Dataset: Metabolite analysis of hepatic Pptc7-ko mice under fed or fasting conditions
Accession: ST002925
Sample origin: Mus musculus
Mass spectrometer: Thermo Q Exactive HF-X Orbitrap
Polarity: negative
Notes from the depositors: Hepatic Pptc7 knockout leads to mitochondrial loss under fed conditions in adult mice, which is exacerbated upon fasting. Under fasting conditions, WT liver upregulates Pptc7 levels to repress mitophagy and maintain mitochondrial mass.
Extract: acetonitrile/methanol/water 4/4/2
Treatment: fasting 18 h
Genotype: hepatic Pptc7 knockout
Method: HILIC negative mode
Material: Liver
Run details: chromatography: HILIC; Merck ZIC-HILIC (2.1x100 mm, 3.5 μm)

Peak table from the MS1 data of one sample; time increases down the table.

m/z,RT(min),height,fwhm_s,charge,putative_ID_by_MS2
678.485,0.51,6.2e7,2,-,
676.469,0.51,3.0e7,2,1,
385.236,0.51,1.3e7,2,-,
351.054,0.51,1.2e7,3,1,
448.273,0.51,5.9e6,5,1,
606.384,0.51,5.6e6,2,-,
303.233,0.52,4.7e8,2,1,
432.221,0.52,4.3e8,2,1,
299.201,0.52,3.8e8,2,1,
434.237,0.52,2.1e8,2,1,
388.253,0.52,1.4e8,3,1,
473.218,0.52,1.3e8,2,1,
410.237,0.52,5.6e7,2,1,
309.279,0.52,3.8e7,2,-,
331.264,0.52,2.9e7,2,-,
656.501,0.52,2.4e7,2,1,
390.269,0.52,2.4e7,3,-,
267.114,0.52,2.0e7,2,-,
717.437,0.52,1.8e7,2,1,
436.253,0.52,1.3e7,2,-,
365.342,0.52,1.2e7,2,-,
239.128,0.52,1.1e7,2,-,
280.122,0.52,1.1e7,2,-,
129.055,0.52,1.1e7,3,-,
363.252,0.52,1.1e7,2,-,
456.202,0.52,1.0e7,2,-,
228.000,0.52,9.1e6,3,-,
658.515,0.52,8.5e6,2,-,
715.421,0.52,8.3e6,2,1,
412.253,0.52,7.7e6,3,-,
414.268,0.52,7.3e6,3,-,
449.174,0.52,7.1e6,3,1,
311.295,0.52,6.0e6,2,-,
416.283,0.52,5.5e6,2,-,
195.138,0.52,5.4e6,3,-,
327.233,0.53,1.3e9,2,1,
281.248,0.53,5.0e8,2,1,
301.217,0.53,3.1e8,3,1,
386.237,0.53,2.0e8,2,1,
283.264,0.53,1.3e8,2,1,
329.248,0.53,1.1e8,2,1,
362.237,0.53,7.7e7,3,1,
248.132,0.53,6.5e7,2,1,
275.143,0.53,5.8e7,2,1,
384.221,0.53,5.7e7,3,1,
408.221,0.53,4.7e7,2,1,
382.205,0.53,2.7e7,2,-,
305.248,0.53,2.6e7,2,-,
702.485,0.53,2.5e7,2,-,
430.205,0.53,7.7e6,2,1,
315.233,0.53,6.3e6,2,-,
402.232,0.53,6.2e6,4,-,
279.233,0.54,5.5e8,2,1,
255.233,0.54,4.0e8,2,1,
253.217,0.54,8.8e7,2,1,
356.190,0.54,8.2e7,2,1,
277.217,0.54,7.7e7,2,1,
354.174,0.54,7.4e7,2,1,
332.190,0.54,7.1e7,2,1,
358.206,0.54,6.1e7,2,1,
330.174,0.54,5.6e7,3,1,
360.221,0.54,4.8e7,3,1,
273.985,0.54,2.5e7,3,-,
251.201,0.54,1.8e7,2,-,
334.206,0.54,1.7e7,2,1,
275.201,0.54,1.6e7,2,-,
400.216,0.54,1.6e7,2,1,
344.190,0.54,1.4e7,2,-,
513.289,0.54,1.3e7,4,1,
380.190,0.54,9.5e6,2,-,
409.238,0.54,9.2e6,2,-,
406.206,0.54,6.9e6,2,-,
398.200,0.54,6.7e6,2,-,
269.248,0.54,6.3e6,3,-,
351.221,0.54,5.8e6,3,-,
234.117,0.54,5.5e6,2,-,
267.233,0.54,5.3e6,4,-,
375.221,0.54,5.3e6,2,-,
172.991,0.55,8.3e7,4,1,C6H6O4S [M-H]-
223.170,0.55,2.2e7,2,1,
225.186,0.55,1.7e7,2,-,
227.201,0.55,1.3e7,2,-,
352.159,0.55,1.1e7,2,-,
297.243,0.55,9.9e6,2,-,
344.154,0.55,8.9e6,3,-,
249.186,0.55,8.6e6,2,-,
199.170,0.55,6.6e6,3,-,
112.985,0.55,4.8e9,3,1,
248.960,0.55,1.9e8,2,1,
226.978,0.55,1.8e8,3,1,
68.995,0.55,8.2e7,3,-,
150.001,0.55,4.6e7,2,1,
384.936,0.55,2.6e7,2,1,
154.973,0.55,2.1e7,2,-,
197.963,0.55,1.3e7,2,-,
264.934,0.55,1.2e7,3,-,
328.159,0.55,7.1e6,3,-,
372.185,0.55,6.6e6,3,-,
736.519,0.56,5.1e7,3,1,
321.044,0.56,4.3e7,2,-,
